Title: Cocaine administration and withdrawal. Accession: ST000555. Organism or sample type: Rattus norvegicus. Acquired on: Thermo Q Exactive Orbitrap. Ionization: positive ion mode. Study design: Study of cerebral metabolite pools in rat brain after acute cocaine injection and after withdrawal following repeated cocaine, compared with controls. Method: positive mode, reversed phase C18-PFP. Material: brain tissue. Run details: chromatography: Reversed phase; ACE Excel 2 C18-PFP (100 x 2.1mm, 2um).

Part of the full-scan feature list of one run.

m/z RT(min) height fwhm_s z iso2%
998.4 0.64 3.8e4 5 1 -
896.5 0.64 3.8e4 3 1 -
705.6 0.64 3.7e4 4 - -
735.8 0.64 3.7e4 4 - -
966.3 0.64 3.7e4 3 - -
627.9 0.64 3.7e4 4 - -
666.2 0.64 3.6e4 2 - -
505.9 0.64 3.6e4 5 - -
557.7 0.64 3.5e4 2 - -
583.1 0.64 3.5e4 3 - -
724.8 0.64 3.3e4 6 - -
649.8 0.64 3.2e4 3 - -
540.7 0.64 3.2e4 6 - -
566.2 0.64 3.1e4 5 - -
701.4 0.64 3.1e4 2 - -
759.4 0.64 3.1e4 6 - -
644.7 0.64 3.0e4 4 - -
852.4 0.64 3.0e4 3 - -
592.6 0.64 3.0e4 4 - -
956.5 0.64 3.0e4 4 - -
164.1 0.65 1.2e5 1 - -
206.2 0.65 8.9e4 1 - -
318.2 0.65 7.8e4 1 - -
123.8 0.65 7.5e4 1 - -
989.3 0.65 6.5e4 3 - -
937.1 0.65 5.4e4 4 - -
891.6 0.65 5.1e4 3 - -
845.9 0.65 5.0e4 4 1 -
789.9 0.65 4.5e4 3 - -
954.6 0.65 4.3e4 5 - -
868.7 0.65 4.3e4 4 - -
691.2 0.65 3.9e4 3 - -
851.9 0.65 3.4e4 4 - -
995.1 0.65 3.3e4 3 - -
744.7 0.65 3.1e4 5 - -
641.1 0.65 3.0e4 2 - -
231.0 0.65 1.1e5 1 - -
324.9 0.65 1.0e5 1 - -
337.2 0.65 8.3e4 2 - -
481.8 0.65 7.9e4 1 - -
201.1 0.65 6.8e4 2 - -
108.1 0.65 6.4e4 1 - -
267.1 0.65 6.0e4 2 - -
939.2 0.65 6.0e4 4 - -
990.9 0.65 5.9e4 3 1 -
985.9 0.65 5.9e4 2 - -
798.5 0.65 5.7e4 1 - -
590.7 0.65 5.6e4 3 - -
932.8 0.65 5.2e4 3 - -
697.7 0.65 4.9e4 5 - -
728.5 0.65 4.6e4 3 - -
712.9 0.65 4.6e4 3 - -
843.1 0.65 4.5e4 1 - -
904.3 0.65 4.4e4 4 - -
802.1 0.65 4.4e4 1 1 -
876.8 0.65 4.3e4 2 - -
912.8 0.65 4.3e4 5 - -
717.7 0.65 4.3e4 4 1 -
917.2 0.65 4.0e4 4 - -
696.7 0.65 3.9e4 5 - -
909.9 0.65 3.9e4 4 - -
841.9 0.65 3.8e4 4 - -
537.2 0.65 3.8e4 3 - -
825.5 0.65 3.7e4 3 - -
497.7 0.65 3.7e4 5 - -
736.7 0.65 3.6e4 3 - -
987.4 0.65 3.6e4 1 - -
881.2 0.65 3.5e4 2 - -
894.4 0.65 3.5e4 2 - -
885.4 0.65 3.4e4 3 - -
165.1 0.65 3.3e4 1 - -
308.9 0.66 1.5e5 1 - -
340.7 0.66 1.3e5 1 - -
189.2 0.66 1.3e5 1 1 -
304.5 0.66 7.9e4 1 - -
465.8 0.66 7.1e4 1 - -
523.9 0.66 7.0e4 2 1 -
433.8 0.66 6.8e4 1 - -
555.8 0.66 6.4e4 2 - -
955.5 0.66 6.2e4 3 - -
607.0 0.66 6.2e4 1 - -
908.4 0.66 5.9e4 4 - -
999.0 0.66 5.7e4 4 - -
645.5 0.66 5.6e4 3 - -
143.2 0.66 5.4e4 2 - -
949.4 0.66 5.3e4 4 - -
888.6 0.66 4.5e4 3 - -
926.4 0.66 4.4e4 4 - -
931.6 0.66 4.3e4 4 - -
992.3 0.66 4.3e4 3 - -
620.7 0.66 4.0e4 6 - -
659.0 0.66 3.4e4 3 - -
770.9 0.66 3.3e4 5 - -
516.8 0.66 3.1e4 6 - -
441.2 0.67 1.1e5 1 - -
431.0 0.67 8.9e4 3 - -
613.9 0.67 3.9e4 6 - -
428.3 0.67 3.4e4 1 - -
382.4 0.67 3.2e4 1 - -
289.1 0.67 3.0e4 2 - -
